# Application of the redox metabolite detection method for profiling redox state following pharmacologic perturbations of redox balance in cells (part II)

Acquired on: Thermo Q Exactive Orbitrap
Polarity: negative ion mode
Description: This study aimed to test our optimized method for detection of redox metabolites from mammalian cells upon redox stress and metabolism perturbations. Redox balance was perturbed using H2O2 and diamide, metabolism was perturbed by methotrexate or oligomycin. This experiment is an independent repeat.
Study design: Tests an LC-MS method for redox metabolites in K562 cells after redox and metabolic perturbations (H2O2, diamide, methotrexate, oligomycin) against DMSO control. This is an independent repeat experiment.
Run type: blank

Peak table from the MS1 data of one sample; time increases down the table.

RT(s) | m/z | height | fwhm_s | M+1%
195 | 99.926 | 2.3e4 | 17 | -
195 | 286.923 | 2.1e4 | 13 | -
195 | 167.054 | 1.9e4 | 11 | -
195 | 239.068 | 1.5e4 | 7 | -
195 | 252.091 | 1.5e4 | 17 | -
197 | 135.057 | 2.6e4 | 31 | -
197 | 224.916 | 2.4e4 | 23 | -
197 | 174.067 | 2.2e4 | 11 | -
197 | 315.056 | 1.9e4 | 13 | -
197 | 152.047 | 1.7e4 | 13 | -
197 | 295.207 | 1.7e4 | 9 | -
197 | 123.009 | 1.7e4 | 11 | -
197 | 228.089 | 1.5e4 | 14 | -
200 | 352.895 | 3.7e4 | 5 | -
200 | 154.943 | 2.8e4 | 15 | -
200 | 93.009 | 2.7e4 | 9 | -
200 | 225.161 | 2.3e4 | 14 | -
200 | 190.062 | 2.2e4 | 44 | -
200 | 192.103 | 2.1e4 | 24 | -
200 | 226.109 | 2.0e4 | 7 | -
200 | 163.077 | 2.0e4 | 13 | -
200 | 164.035 | 2.0e4 | 9 | -
200 | 178.062 | 1.9e4 | 15 | -
200 | 199.062 | 1.9e4 | 11 | -
202 | 90.010 | 3.1e4 | 57 | -
202 | 345.868 | 2.9e4 | 5 | -
202 | 243.088 | 2.7e4 | 11 | -
202 | 251.032 | 2.1e4 | 9 | -
202 | 123.020 | 2.1e4 | 11 | -
202 | 309.280 | 1.6e4 | 4 | -
202 | 225.150 | 1.5e4 | 7 | -
204 | 113.024 | 3.5e4 | 146 | -
204 | 172.106 | 3.0e4 | 37 | -
204 | 150.067 | 2.9e4 | 52 | -
204 | 126.056 | 2.4e4 | 24 | -
204 | 265.164 | 2.4e4 | 8 | -
204 | 313.079 | 2.3e4 | 20 | -
204 | 111.045 | 2.2e4 | 31 | -
204 | 262.145 | 2.1e4 | 13 | -
204 | 224.878 | 2.1e4 | 13 | -
204 | 239.067 | 1.9e4 | 7 | -
204 | 254.076 | 1.7e4 | 9 | -
204 | 397.199 | 1.6e4 | 11 | -
204 | 266.151 | 1.6e4 | 11 | -
206 | 158.073 | 2.6e4 | 33 | -
206 | 97.041 | 2.4e4 | 61 | -
206 | 170.102 | 2.3e4 | 20 | -
206 | 305.994 | 2.2e4 | 7 | -
206 | 254.919 | 2.1e4 | 7 | -
206 | 273.917 | 2.1e4 | 8 | -
206 | 398.022 | 1.8e4 | 7 | -
206 | 225.161 | 1.8e4 | 11 | -
206 | 250.948 | 1.7e4 | 17 | -
206 | 227.165 | 1.7e4 | 17 | -
206 | 299.099 | 1.7e4 | 9 | -
206 | 313.175 | 1.7e4 | 20 | -
206 | 133.041 | 1.7e4 | 9 | -
206 | 235.182 | 1.6e4 | 13 | -
206 | 254.104 | 1.4e4 | 7 | -
208 | 175.062 | 3.0e4 | 17 | -
208 | 166.062 | 3.0e4 | 31 | -
208 | 132.057 | 2.7e4 | 39 | -
208 | 127.897 | 2.3e4 | 9 | -
208 | 332.891 | 2.2e4 | 15 | -
208 | 268.071 | 2.1e4 | 24 | -
210 | 112.004 | 2.5e4 | 28 | -
210 | 229.144 | 2.3e4 | 9 | -
210 | 272.883 | 2.1e4 | 16 | -
210 | 231.088 | 1.8e4 | 17 | -
210 | 327.985 | 1.7e4 | 9 | -
210 | 311.223 | 1.6e4 | 9 | -
210 | 461.334 | 1.5e4 | 7 | -
210 | 221.182 | 1.5e4 | 9 | -
213 | 126.031 | 2.8e4 | 28 | -
213 | 156.057 | 2.6e4 | 15 | -
213 | 114.056 | 2.3e4 | 66 | -
213 | 118.927 | 2.2e4 | 31 | -
213 | 271.228 | 2.1e4 | 17 | -
213 | 257.240 | 2.0e4 | 7 | -
213 | 270.252 | 2.0e4 | 9 | -
213 | 139.077 | 2.0e4 | 13 | -
213 | 213.143 | 2.0e4 | 17 | -
213 | 209.155 | 1.8e4 | 9 | -
213 | 223.077 | 1.7e4 | 13 | -
213 | 228.160 | 1.6e4 | 13 | -
215 | 206.163 | 2.6e4 | 17 | -
215 | 392.865 | 2.5e4 | 20 | -
215 | 116.035 | 2.4e4 | 15 | -
215 | 254.104 | 2.1e4 | 7 | -
215 | 197.155 | 2.0e4 | 9 | -
217 | 211.134 | 3.4e4 | 35 | -
217 | 93.009 | 3.3e4 | 9 | -
217 | 152.072 | 2.4e4 | 39 | -
217 | 174.067 | 2.3e4 | 9 | -
217 | 159.031 | 2.3e4 | 9 | -
217 | 229.073 | 2.0e4 | 15 | -
217 | 100.041 | 1.8e4 | 11 | -
217 | 228.089 | 1.6e4 | 15 | -
219 | 173.118 | 3.0e4 | 31 | -
219 | 149.995 | 2.4e4 | 15 | -
